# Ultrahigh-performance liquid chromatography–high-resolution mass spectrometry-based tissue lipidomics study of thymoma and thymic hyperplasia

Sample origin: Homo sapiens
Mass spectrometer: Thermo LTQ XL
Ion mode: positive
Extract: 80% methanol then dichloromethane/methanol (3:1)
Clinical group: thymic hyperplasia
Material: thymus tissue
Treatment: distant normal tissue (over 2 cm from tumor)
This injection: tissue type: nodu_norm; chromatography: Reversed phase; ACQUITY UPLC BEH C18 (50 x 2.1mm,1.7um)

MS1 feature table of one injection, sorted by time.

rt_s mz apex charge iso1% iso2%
749 114.055 3.8e3 - - -
750 301.141 4.0e3 - - -
750 161.071 4.0e3 - - -
750 265.144 3.6e3 - - -
753 102.126 8.7e3 - - -
754 200.005 6.1e3 - - -
754 429.367 4.2e3 - - -
755 338.330 7.4e3 - - -
756 385.359 4.7e3 - - -
757 761.227 3.3e3 - - -
758 100.112 7.7e3 - - -
759 385.342 3.6e3 - - -
761 384.365 7.0e3 - - -
762 324.217 6.7e3 - - -
762 339.337 3.3e3 - - -
763 429.490 4.5e3 - - -
763 334.112 3.5e3 - - -
764 384.371 6.2e3 - - -
764 749.623 5.8e3 1 47 -
765 236.113 4.9e3 - - -
765 132.065 3.7e3 - - -
765 216.160 3.5e3 - - -
766 799.667 1.3e4 1 53 -
766 429.394 7.2e3 - - -
766 860.562 3.5e3 - - -
767 231.116 6.9e3 - - -
768 384.336 1.4e4 1 33 -
768 800.013 3.7e3 - - -
769 748.620 1.5e4 - - -
769 125.071 8.1e3 - - -
769 591.494 5.7e3 - - -
769 683.499 4.1e3 - - -
769 259.966 3.8e3 - - -
769 753.561 3.3e3 - - -
770 662.571 2.2e4 1 40 10
770 586.539 5.0e3 1 38 -
771 667.525 4.1e3 - - -
771 780.646 3.7e3 - - -
772 384.327 4.9e3 - - -
773 406.320 3.4e3 - - -
774 774.635 7.8e3 - - -
774 239.148 3.7e3 - - -
775 633.485 2.6e4 1 35 -
775 384.378 3.4e3 - - -
776 494.528 5.7e3 - - -
776 690.602 4.0e3 - - -
776 966.309 4.0e3 - - -
776 339.337 3.6e3 - - -
777 617.511 5.1e4 1 23 6
777 640.586 1.8e4 1 42 -
777 198.131 1.0e4 - - -
777 429.420 6.2e3 - - -
777 1000.851 5.4e3 1 72 -
777 147.055 3.3e3 - - -
778 384.328 4.4e3 - - -
778 131.117 4.0e3 - - -
779 429.416 7.5e3 - - -
779 200.005 6.6e3 - - -
781 429.367 3.7e3 - - -
781 675.681 3.4e3 - - -
782 239.148 4.2e3 - - -
783 775.639 4.3e3 - - -
783 338.323 3.8e3 - - -
783 159.113 3.3e3 - - -
784 384.381 3.8e3 - - -
784 753.561 3.4e3 - - -
786 667.605 4.2e3 - - -
786 704.557 3.5e3 - - -
787 643.526 1.6e4 1 49 -
787 659.500 1.2e4 - - -
787 385.361 4.6e3 - - -
787 966.282 3.6e3 - - -
788 198.133 9.2e3 - - -
788 429.458 4.4e3 - - -
788 151.097 4.3e3 - - -
788 552.570 4.1e3 - - -
789 666.602 1.3e4 - - -
789 200.002 7.2e3 - - -
789 876.683 3.7e3 - - -
790 385.340 5.6e3 - - -
790 136.061 4.9e3 - - -
790 660.502 4.6e3 - - -
791 640.575 4.2e3 - - -
793 102.126 1.1e4 - - -
794 780.588 1.2e4 1 55 18
794 429.392 6.2e3 1 29 -
796 429.425 4.1e3 - - -
800 198.129 8.9e3 - - -
800 146.165 6.1e3 - - -
800 119.089 5.1e3 - - -
800 339.335 3.4e3 - - -
801 624.647 5.4e3 - - -
802 384.369 7.4e3 - - -
803 198.130 9.7e3 - - -
803 111.055 4.2e3 - - -
804 623.643 1.5e4 - - -
804 429.439 4.8e3 - - -
804 105.069 4.2e3 - - -
806 789.677 4.1e3 - - -
807 600.567 6.8e3 - - -
809 115.123 5.0e3 - - -
810 664.586 6.7e3 - - -
810 151.097 3.7e3 - - -
811 338.335 6.7e3 - - -
811 286.927 3.5e3 - - -
813 225.149 1.4e4 - - -
814 146.117 4.4e3 - - -
815 104.107 2.8e4 - - -
815 198.128 9.5e3 - - -
815 172.097 4.3e3 - - -
816 223.149 4.8e3 - - -
817 429.431 5.4e3 - - -
817 129.102 4.1e3 - - -
818 429.423 6.1e3 - - -
818 384.328 5.3e3 - - -
819 139.086 3.4e3 - - -
820 384.310 3.8e3 - - -
821 198.125 9.8e3 - - -
821 630.617 9.5e3 1 47 -
821 118.122 3.4e3 - - -
823 601.066 3.5e3 - - -
824 284.331 3.3e3 - - -
825 273.494 3.9e3 - - -
826 849.061 3.3e3 - - -
827 198.121 1.0e4 - - -
828 401.373 3.7e3 - - -
829 384.335 1.8e4 1 33 -
829 429.372 6.4e3 - - -
829 846.558 4.6e3 - - -
829 161.107 4.4e3 - - -
829 102.131 3.3e3 - - -
830 756.589 7.5e3 - - -
831 384.316 5.6e3 - - -
831 835.664 5.2e3 - - -
831 384.392 3.3e3 - - -
832 429.394 8.7e3 - - -
832 426.320 4.2e3 - - -
832 645.428 3.4e3 - - -
833 429.418 1.3e4 - - -
833 338.322 5.6e3 - - -
834 431.411 1.7e4 - - -
834 102.125 6.8e3 - - -
834 791.646 3.6e3 - - -
835 594.582 4.5e4 1 32 -
835 384.336 2.1e4 - - -
835 790.630 1.3e4 - - -
835 200.005 7.1e3 - - -
835 458.439 5.6e3 - - -
835 393.290 3.9e3 - - -
835 413.311 3.4e3 - - -
835 618.368 3.3e3 - - -
836 383.335 6.2e3 - - -
836 787.708 5.6e3 - - -
836 130.122 5.2e3 - - -
836 384.388 4.2e3 - - -
836 333.335 3.4e3 - - -
837 787.697 7.5e3 1 71 -
837 691.670 7.4e3 1 58 -
837 628.601 3.8e3 - - -
838 384.365 1.2e4 - - -
838 791.633 6.2e3 - - -
838 752.562 3.8e3 - - -
838 732.580 3.7e3 - - -
838 600.569 3.5e3 - - -
839 579.590 2.5e4 - - -
839 817.649 8.1e3 - - -
839 809.648 7.6e3 - - -
839 385.336 5.9e3 - - -
839 788.633 5.7e3 - - -
839 961.923 5.0e3 1 62 -
839 190.106 4.1e3 - - -
840 668.593 8.1e3 1 58 -
840 384.381 6.4e3 - - -
840 384.382 5.8e3 - - -
840 790.646 4.7e3 - - -
840 631.087 3.7e3 - - -
840 188.128 3.5e3 - - -
840 1051.937 3.4e3 - - -
841 338.329 8.9e3 - - -
841 212.149 4.9e3 - - -
841 429.385 4.4e3 - - -
841 384.393 3.6e3 - - -
841 788.714 3.6e3 - - -
841 284.295 3.6e3 - - -
841 147.055 3.3e3 - - -
842 768.689 1.8e4 - - -
842 198.125 1.2e4 - - -
842 200.000 8.0e3 - - -
842 810.654 5.1e3 - - -
843 384.337 2.8e4 1 21 -
843 642.578 1.3e4 1 47 -
843 816.646 1.1e4 - - -
843 384.324 1.1e4 - - -
843 368.425 8.0e3 - - -
843 471.450 6.4e3 - - -
843 813.710 5.1e3 - - -
843 605.605 4.9e3 - - -
843 339.334 4.6e3 - - -
843 406.344 3.9e3 - - -
843 787.599 3.8e3 - - -
